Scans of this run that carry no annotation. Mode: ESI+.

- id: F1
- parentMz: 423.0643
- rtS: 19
ProductMz int
365.1057 100.0
203.0532 63.0
185.0431 25.0
366.1107 13.3
204.0572 4.4

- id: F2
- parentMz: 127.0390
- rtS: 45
ProductMz int
127.0380 100.0
109.0281 11.6

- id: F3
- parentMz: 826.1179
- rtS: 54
ProductMz int
622.0284 100.0
188.0709 27.4
205.0975 18.7
623.0309 13.3

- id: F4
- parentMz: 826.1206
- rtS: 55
ProductMz int
622.0290 100.0
188.0708 26.7
623.0314 15.1
205.0973 14.8
189.0740 4.1

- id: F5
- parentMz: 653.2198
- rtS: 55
ProductMz int
188.0708 100.0
205.0971 34.5
189.0744 12.0
146.0617 7.5
249.0633 7.0
206.1024 6.9
447.1337 6.5
279.0673 6.0
261.0564 4.3

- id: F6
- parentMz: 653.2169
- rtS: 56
ProductMz int
188.0710 100.0
205.0966 34.5
189.0753 15.3
447.1340 11.9
146.0617 7.6
469.1183 6.4
206.1019 6.3
261.0535 5.7
448.1363 5.2
279.0654 4.3

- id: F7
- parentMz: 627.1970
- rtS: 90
ProductMz int
624.0346 100.0
351.0872 59.7
352.0904 23.7
240.0559 12.2
625.0331 11.9
369.1050 10.6
627.1994 9.9
542.0128 9.6
334.0747 8.5
333.0758 7.4
560.0144 5.7
307.0948 5.3
317.0999 5.2

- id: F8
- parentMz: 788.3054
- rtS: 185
ProductMz int
453.2202 100.0
125.0613 21.8
454.2239 18.1
307.1620 17.9
203.0922 13.7
455.2236 5.7
425.1427 4.7

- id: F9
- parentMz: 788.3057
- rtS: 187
ProductMz int
453.2179 100.0
125.0611 22.0
454.2197 15.4
203.0901 11.4
307.1582 7.6
455.2118 5.3
143.0715 5.3
205.0699 4.5
453.1429 4.3

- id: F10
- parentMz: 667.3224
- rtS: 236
ProductMz int
622.0295 100.0
211.1695 74.2
623.0357 17.5
193.1584 11.4
659.8224 10.5
135.1160 9.2
212.1722 7.2
175.1482 5.8
194.1630 5.7
133.0498 5.3
660.3270 4.8
540.0078 4.6

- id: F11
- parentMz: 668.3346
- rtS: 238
ProductMz int
622.0301 100.0
668.3344 20.4
211.1692 12.0
623.0342 11.4
659.8212 4.2

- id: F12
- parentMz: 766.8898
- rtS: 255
ProductMz int
217.1340 100.0
346.1765 92.8
245.1284 85.3
766.8901 61.6
606.3306 53.7
493.2454 51.3
705.3966 47.7
328.1669 37.9
578.3337 36.6
249.1242 35.3
475.2324 24.3
218.1366 23.5
607.3342 21.4
465.2519 21.0
706.3998 19.4
120.0814 19.3
362.2086 18.8
221.1273 17.8
447.2405 16.7
347.1784 16.4
246.1331 16.2
494.2482 15.1

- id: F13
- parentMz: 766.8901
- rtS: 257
ProductMz int
346.1767 100.0
245.1288 92.9
217.1332 90.4
493.2478 66.9
606.3292 55.0
766.8902 54.8
328.1654 45.7
249.1235 34.6
705.3935 30.4
578.3312 28.8
607.3290 28.5
706.4007 26.8
494.2506 26.6
475.2307 26.0
465.2502 26.0
347.1772 21.9
588.3232 20.4
218.1376 20.2
246.1305 19.3
362.2069 19.1
579.3372 14.1
221.1268 12.4

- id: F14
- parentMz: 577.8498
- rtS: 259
ProductMz int
183.1492 100.0
211.1449 30.1
472.7829 29.4
473.2832 16.3
70.0659 12.8
184.1529 12.6
203.1036 11.8
374.2094 11.6
571.3558 8.8
277.1562 8.4
473.7823 8.1
416.2298 7.6
458.2719 7.5
249.1597 6.6
136.0757 6.2
253.1667 6.1
212.1517 4.9
572.3584 4.6
433.2600 4.4
273.0735 4.1

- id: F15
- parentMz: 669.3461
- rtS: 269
ProductMz int
669.3466 100.0
622.0279 36.6
623.0339 5.6
666.3335 3.4
540.0074 2.6
343.1618 2.0

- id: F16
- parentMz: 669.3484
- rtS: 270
ProductMz int
622.0275 100.0
669.3432 66.1
623.0303 13.1

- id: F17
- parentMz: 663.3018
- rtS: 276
ProductMz int
622.0300 100.0
337.1161 14.4
325.1185 12.8
490.1929 10.6
623.0299 10.4
166.0882 9.1
631.2701 8.9
338.1228 7.5
478.1971 7.1
522.2282 6.7
450.2163 6.3
481.0939 5.8
632.2775 5.6
491.1973 5.5

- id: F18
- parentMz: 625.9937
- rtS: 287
ProductMz int
623.0329 100.0
622.0278 15.1
624.0350 14.3
541.0060 6.6

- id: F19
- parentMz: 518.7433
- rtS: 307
ProductMz int
481.0869 100.0
279.0391 70.6
455.3528 64.7
425.0979 36.8
507.2337 28.8
482.0878 22.6
456.3566 21.8
437.3452 21.1
335.0299 17.3
507.7390 16.8
261.0276 13.8
219.0197 12.8
203.0243 12.7
189.0072 11.2
119.0854 9.9
425.3419 9.6
237.0280 9.5
419.3328 9.3
175.1515 9.0
201.0081 9.0
438.3419 8.8
303.2280 8.6

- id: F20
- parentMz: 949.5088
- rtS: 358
ProductMz int
949.5110 100.0
507.1324 26.1
424.3645 14.0
425.3781 12.3
442.3761 9.2
426.3797 9.1
443.3790 8.6
423.3631 6.4
508.1377 6.2
147.0625 4.9
141.0200 4.0
203.1804 3.8
427.3829 3.7
215.1787 3.5
408.3704 3.5
305.0891 3.4
407.3601 3.4
441.3745 3.0
444.3894 2.9
525.1373 2.7
262.2258 2.7
163.0573 2.6

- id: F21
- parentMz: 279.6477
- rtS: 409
ProductMz int
184.0733 100.0
104.1076 52.4
216.9781 29.1
154.9401 28.1
136.9310 25.4
172.9522 25.0
198.9682 21.9
112.9909 20.9
124.9999 20.6
180.9581 20.4
131.0018 18.4
149.0128 18.0
190.9609 17.6
228.9786 15.7
162.9471 12.7
139.0315 11.8
86.0976 11.6
192.9627 8.2
95.0873 7.9
240.0999 7.0
258.0463 6.7
185.0786 6.3

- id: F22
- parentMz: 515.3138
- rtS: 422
ProductMz int
459.2491 100.0
104.1073 37.5
313.2739 18.5
460.2513 13.9
146.9821 13.5
184.0739 11.7
478.3308 5.2
86.0968 4.8
515.3178 4.4

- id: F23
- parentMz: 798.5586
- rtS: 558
ProductMz int
184.0733 100.0
780.5540 17.8
781.5536 11.7
185.0716 7.5
659.5989 4.9

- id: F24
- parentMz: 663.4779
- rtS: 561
ProductMz int
663.4815 100.0
622.0202 9.1
184.0754 5.6
351.2127 3.8
661.4384 3.5

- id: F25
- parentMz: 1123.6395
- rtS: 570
ProductMz int
1123.6396 100.0
337.2725 4.7
338.2791 4.6
616.5045 4.5
336.2598 4.3
335.2607 3.8
615.4965 3.0
598.4940 2.3
843.4035 1.9
845.3978 1.8
163.0613 1.7
164.0632 1.6
597.4071 1.6
599.5023 1.6
617.5158 1.5
339.2827 1.2

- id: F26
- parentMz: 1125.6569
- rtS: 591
ProductMz int
1125.6531 100.0
337.2757 8.8
338.2754 6.5
307.2657 3.8
600.5156 3.0
599.5121 2.9
339.2858 2.8
619.5258 2.8
845.4191 2.6
617.4966 2.5
618.5210 2.4
846.4014 2.3
601.5061 2.2
264.2427 1.5

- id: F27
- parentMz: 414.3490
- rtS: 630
ProductMz int
151.0752 100.0
150.0662 18.4
191.1072 18.1
414.3522 14.8
152.0812 13.7
205.1246 7.1
177.0922 6.7
123.0806 4.5
135.0805 4.1

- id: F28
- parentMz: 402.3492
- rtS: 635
ProductMz int
137.0596 100.0
177.0909 63.0
402.3496 61.0
138.0669 48.0
136.0518 32.6
150.0653 15.4
178.0962 11.5
163.0746 9.9
108.0579 6.5
149.0965 5.9
191.1074 5.4
151.0726 4.3

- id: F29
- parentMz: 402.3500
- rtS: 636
ProductMz int
137.0597 100.0
177.0913 70.4
402.3499 47.4
138.0667 42.3
136.0517 32.5
150.0672 15.5
163.0757 11.7
178.0949 8.7
149.0959 6.1
191.1068 4.6
149.0591 4.5

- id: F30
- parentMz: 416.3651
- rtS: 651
ProductMz int
151.0753 100.0
416.3651 21.6
150.0676 16.7
191.1070 16.6
152.0805 13.6
177.0914 5.8

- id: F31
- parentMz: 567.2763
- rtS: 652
ProductMz int
438.3468 100.0
439.3556 29.8
310.3115 12.3
172.0528 6.0
282.2793 5.6
327.3390 4.3

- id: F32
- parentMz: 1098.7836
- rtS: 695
ProductMz int
307.2640 100.0
1098.7996 37.0
308.2679 24.0
263.2371 22.1
133.0867 10.9
245.2268 10.2
1096.7983 5.8
1097.2821 5.8
1007.6494 5.7
283.1725 5.1
177.1109 4.4

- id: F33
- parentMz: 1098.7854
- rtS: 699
ProductMz int
307.2645 100.0
1098.7805 46.1
308.2689 27.1
263.2388 17.4
245.2300 10.9
133.0867 9.5
177.1139 7.1
1096.7954 6.9
283.1750 6.1
123.1150 5.0
264.2421 5.0
309.2748 5.0
821.6103 4.9
1007.6524 4.9
109.1019 4.8
239.1481 4.5
95.0867 4.5
89.0604 4.3
161.1325 4.1
165.1273 4.1
1096.7428 4.1

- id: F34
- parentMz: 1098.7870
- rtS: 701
ProductMz int
307.2624 100.0
1098.7767 63.3
308.2650 20.3
263.2378 16.0
1096.7987 10.2
245.2249 9.7
133.0873 8.1
1007.6462 5.5
239.1487 5.4
177.1136 5.0
149.1298 4.2
283.1754 4.0

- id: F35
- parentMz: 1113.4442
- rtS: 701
ProductMz int
307.2632 100.0
1113.4484 55.0
308.2661 25.5
245.2258 19.6
263.2378 16.4
133.0846 12.5
195.1247 9.8
89.0589 7.8
109.0992 6.2
177.1115 6.1
239.1500 5.6
135.1171 5.1
179.1799 5.0
95.0832 4.8
264.2377 4.5
821.6120 4.4
822.6099 4.3
1111.8134 4.3
309.2780 4.1
1110.3126 4.0

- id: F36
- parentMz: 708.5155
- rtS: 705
ProductMz int
607.3893 100.0
663.4556 80.6
551.3298 71.7
608.3957 54.4
664.4554 44.0
495.2679 43.6
552.3330 25.0
496.2721 16.8
609.4013 8.7
665.4620 7.7
553.3405 6.3
439.2055 5.7
608.3250 4.8
639.5056 4.1

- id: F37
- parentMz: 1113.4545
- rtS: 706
ProductMz int
307.2632 100.0
1113.4489 44.9
308.2651 24.4
263.2369 12.5
245.2260 11.9
133.0862 8.8
239.1498 8.1
309.2789 7.4
195.1225 7.1
177.1073 5.2
1111.7808 4.4
926.5638 4.3

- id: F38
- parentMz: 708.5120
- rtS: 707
ProductMz int
607.3915 100.0
663.4543 86.4
551.3293 81.4
495.2675 62.5
608.3951 42.9
664.4581 41.3
552.3344 30.2
496.2693 19.5
665.4636 8.9
439.2035 8.6
609.4002 7.2
553.3349 6.1
440.2082 4.1

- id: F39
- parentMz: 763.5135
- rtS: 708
ProductMz int
101.0711 100.0
164.0081 58.1
621.4834 50.8
599.5037 32.0
719.4644 31.9
763.5064 24.3
622.4850 21.4
120.9647 13.3
720.4701 11.5
600.5015 8.5
439.2233 6.8
263.2397 5.5
102.0774 5.0
182.0180 5.0
623.4940 4.9
721.4715 4.1

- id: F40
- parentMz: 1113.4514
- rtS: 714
ProductMz int
307.2631 100.0
1113.4514 50.0
308.2694 23.5
263.2354 16.3
133.0854 11.3
245.2282 10.2
327.2028 8.9
239.1497 8.5
195.1239 8.3
926.5523 6.1
1111.8075 6.0
309.2684 5.9
307.2168 5.1
865.6231 5.0
866.6499 4.4
283.1730 4.3
289.2516 4.2
207.1787 4.1

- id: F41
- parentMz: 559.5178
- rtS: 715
ProductMz int
559.5173 100.0
557.4379 2.0

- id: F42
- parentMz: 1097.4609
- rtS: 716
ProductMz int
307.2632 100.0
263.2364 24.8
308.2663 23.4
133.0872 9.7
245.2254 9.0
309.2818 8.6
821.6073 7.6
109.1013 5.8
239.1478 5.8
1007.6371 5.6
351.2915 5.6
745.4161 4.6
1093.7705 4.6
281.2487 4.2
1093.4415 4.1

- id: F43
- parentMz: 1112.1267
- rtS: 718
ProductMz int
307.2643 100.0
263.2373 20.6
308.2667 16.0
133.0861 15.2
245.2261 10.5
1108.8470 9.2
1108.4457 8.3
177.1127 7.0
264.2416 6.9
327.2006 5.5
195.1205 5.1
283.1772 5.1
865.6455 4.5
239.1471 4.5
289.2544 4.5
821.5991 4.1

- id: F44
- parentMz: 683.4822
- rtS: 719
ProductMz int
615.4976 100.0
616.4987 51.9
617.4971 11.7

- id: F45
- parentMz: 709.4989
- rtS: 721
ProductMz int
641.5125 100.0
642.5128 47.1
643.5165 10.6
663.4406 4.2

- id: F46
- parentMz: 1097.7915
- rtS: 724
ProductMz int
307.2636 100.0
308.2686 25.4
263.2361 24.6
245.2275 12.7
133.0851 12.4
177.1125 9.6
239.1473 8.6
865.6313 6.9
309.2736 5.9
161.1342 5.9
821.6089 5.4
264.2391 4.9
195.1216 4.9
909.6773 4.9
1007.6451 4.5
333.2823 4.4
905.0475 4.4
89.0615 4.1

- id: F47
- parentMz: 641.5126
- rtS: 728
ProductMz int
641.5108 100.0
359.2587 5.6
339.2892 5.1

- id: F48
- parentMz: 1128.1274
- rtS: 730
ProductMz int
307.2632 100.0
1128.1243 66.7
308.2661 16.4
263.2349 13.1
245.2247 10.3
239.1526 9.9
133.0918 8.9
283.1818 8.0
309.2818 7.0
195.1231 6.5
306.2042 5.4
865.6385 5.4
109.1046 5.1
121.1007 4.5
177.1109 4.1

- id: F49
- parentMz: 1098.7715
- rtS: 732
ProductMz int
307.2628 100.0
1098.7876 66.3
263.2347 22.7
308.2661 22.3
1096.8086 12.6
245.2278 11.3
821.6103 8.9
309.2729 8.5
133.0852 7.3
865.6365 7.0
195.1229 6.4
264.2430 6.4
239.1506 6.4
327.2020 5.7
909.6713 5.7
1007.6505 5.4
165.1639 5.4
585.3871 4.5
1051.6675 4.2
246.2268 4.2
149.1338 4.1

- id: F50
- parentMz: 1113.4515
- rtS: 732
ProductMz int
307.2638 100.0
1113.4465 76.2
263.2396 25.1
308.2662 19.4
133.0837 10.9
283.1720 10.7
245.2281 9.0
309.2764 7.1
821.6177 7.0
865.6433 7.0
195.1271 6.9
239.1468 6.0
137.0928 5.3
193.1583 4.5
927.5663 4.5
1111.7994 4.5
264.2354 4.3
1000.6455 4.3
882.5348 4.3
777.5942 4.2
909.6648 4.1
822.6201 4.0

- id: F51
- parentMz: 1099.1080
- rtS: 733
ProductMz int
307.2634 100.0
1099.1110 56.4
308.2665 28.0
263.2380 23.0
245.2268 17.3
1097.3085 11.0
133.0879 10.7
1096.8038 10.4
195.1219 8.3
123.1169 8.3
821.6070 6.8
89.0611 6.6
177.1104 6.5
264.2384 5.9
283.1728 5.8
309.2713 5.4
1007.6553 4.9
787.5211 4.6
905.0565 4.5
289.2545 4.4
95.0854 4.3
865.6403 4.3

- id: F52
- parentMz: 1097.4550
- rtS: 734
ProductMz int
307.2633 100.0
308.2653 17.3
263.2375 13.7
245.2260 10.8
133.0871 10.0
865.6400 6.8
109.1046 6.0
1007.6509 5.5
909.6730 5.3
281.2420 5.2
163.1455 4.9
177.1139 4.5
309.2713 4.4
821.6041 4.3
161.1349 4.3

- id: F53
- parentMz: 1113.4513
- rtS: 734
ProductMz int
307.2638 100.0
1113.4492 67.2
308.2683 23.5
263.2386 20.0
245.2264 14.3
239.1435 9.7
133.0870 8.6
927.0630 7.0
821.6161 6.7
865.6453 6.3
195.1247 6.0
926.5573 5.6
309.2713 5.2
281.2498 4.8
261.2241 4.7
289.2509 4.6
1109.4471 4.5
1111.8346 4.5
1109.8083 4.4
1109.0829 4.4
283.1731 4.3
909.6747 4.3

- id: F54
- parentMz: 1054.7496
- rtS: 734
ProductMz int
307.2639 100.0
1054.7502 62.7
308.2670 26.3
263.2361 17.8
133.0872 13.3
1052.7552 13.2
309.2775 10.6
195.1230 8.6
245.2255 7.9
165.0887 7.8
281.2451 6.7
264.2435 6.6
838.5616 6.5
311.2939 5.9
1053.0796 5.9
839.5853 5.4
351.2889 5.1
161.1316 4.8
1050.7362 4.7
1030.4036 4.5

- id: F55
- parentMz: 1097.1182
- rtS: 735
ProductMz int
307.2630 100.0
308.2644 22.4
263.2386 21.7
245.2255 19.1
133.0834 10.1
177.1120 8.6
239.1516 7.7
309.2793 6.1
246.2290 6.0
195.1271 5.8
123.1170 5.7
283.1749 5.6
1051.6823 5.6
1093.4446 5.3
1007.6465 5.2
151.1097 5.1
821.6040 4.8
111.1176 4.8
163.1480 4.2
1008.6491 4.2
909.6646 4.2
137.1352 4.1

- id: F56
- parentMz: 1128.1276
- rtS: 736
ProductMz int
307.2637 100.0
1128.1222 40.0
263.2400 20.9
308.2659 19.3
245.2259 8.1
133.0869 7.4
328.2207 6.3
281.2478 5.8
109.0988 5.3
195.1222 5.0
264.2408 4.8
949.0714 4.5
1029.0475 4.4
144.0785 4.4
927.0637 4.2
1124.4486 4.2
351.2896 4.2
333.2801 4.1
1123.7919 4.0

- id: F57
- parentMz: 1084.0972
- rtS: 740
ProductMz int
307.2619 100.0
1084.0953 59.0
308.2682 19.5
263.2383 16.9
133.0875 8.0
585.3944 8.0
309.2740 7.7
177.1149 7.4
245.2258 7.3
193.1587 6.5
283.1757 6.5
195.1198 6.3
953.6923 5.4
909.6629 5.1
239.1481 4.8
327.2026 4.7
264.2423 4.6
351.2924 4.4
861.5240 4.1
169.1213 4.1
281.2492 4.1

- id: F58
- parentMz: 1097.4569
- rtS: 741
ProductMz int
307.2635 100.0
263.2369 28.0
308.2670 15.1
245.2280 13.5
239.1476 9.8
177.1116 9.7
309.2757 7.5
133.0856 7.3
89.0601 6.5
865.6295 6.2
179.1429 5.6
195.1228 5.1
821.6119 4.6
123.1199 4.6
1007.6550 4.3
909.6600 4.2
95.0863 4.2
822.6191 4.1

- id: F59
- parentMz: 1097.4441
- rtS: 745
ProductMz int
307.2641 100.0
263.2358 26.7
308.2685 16.9
245.2294 16.8
309.2733 10.9
264.2377 7.7
133.0857 7.7
281.2445 7.3
239.1497 7.2
821.6152 6.7
865.6384 6.4
1097.4291 5.4
283.1766 4.9
822.6274 4.8
909.6530 4.6
1007.6429 4.2
111.1179 4.1
123.1198 4.1

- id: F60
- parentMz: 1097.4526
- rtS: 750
ProductMz int
307.2636 100.0
308.2677 23.9
263.2358 20.7
133.0865 12.0
245.2267 11.6
865.6344 7.1
239.1534 6.8
1007.6467 6.4
1093.7637 6.4
821.6143 5.9
309.2777 5.5
177.1100 4.9
111.1158 4.7
1008.6312 4.6
613.3381 4.2
822.6085 4.1
341.2261 4.0

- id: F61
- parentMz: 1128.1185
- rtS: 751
ProductMz int
307.2629 100.0
1128.1238 73.7
308.2682 21.4
133.0858 16.4
263.2377 14.5
245.2286 13.2
195.1238 12.9
264.2434 7.5
446.3378 4.2
309.2784 4.1
151.0950 4.0

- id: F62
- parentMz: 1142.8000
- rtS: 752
ProductMz int
307.2631 100.0
1142.8159 55.8
263.2370 31.4
308.2671 20.9
245.2249 18.0
133.0877 12.7
177.1123 8.6
1140.8307 8.6
195.1204 7.4
151.1026 7.1
281.2489 6.7
309.2723 5.5
970.6078 5.5
264.2420 5.3
283.2686 5.0
246.2343 5.0
123.1174 4.8
1099.4453 4.5
89.0608 4.4
161.1367 4.4
787.5177 4.3
371.2287 4.2

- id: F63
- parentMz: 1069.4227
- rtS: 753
ProductMz int
307.2643 100.0
1069.4333 64.7
308.2668 23.5
263.2361 18.0
245.2275 16.7
165.0934 15.0
133.0864 14.4
309.2773 7.4
1065.7417 7.2
1067.7759 5.8
264.2414 5.7
179.1458 5.4

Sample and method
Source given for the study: food metagenome
Acquired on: maXis
Study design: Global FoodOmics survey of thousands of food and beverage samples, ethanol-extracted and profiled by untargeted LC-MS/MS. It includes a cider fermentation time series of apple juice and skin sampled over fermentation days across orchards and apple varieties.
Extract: ethanol-water
Material: food
Method: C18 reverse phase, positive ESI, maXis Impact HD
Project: GFOP - Food - Plate1-26;28
Keywords: Food, Global FoodOmics, GFOP, Beverage
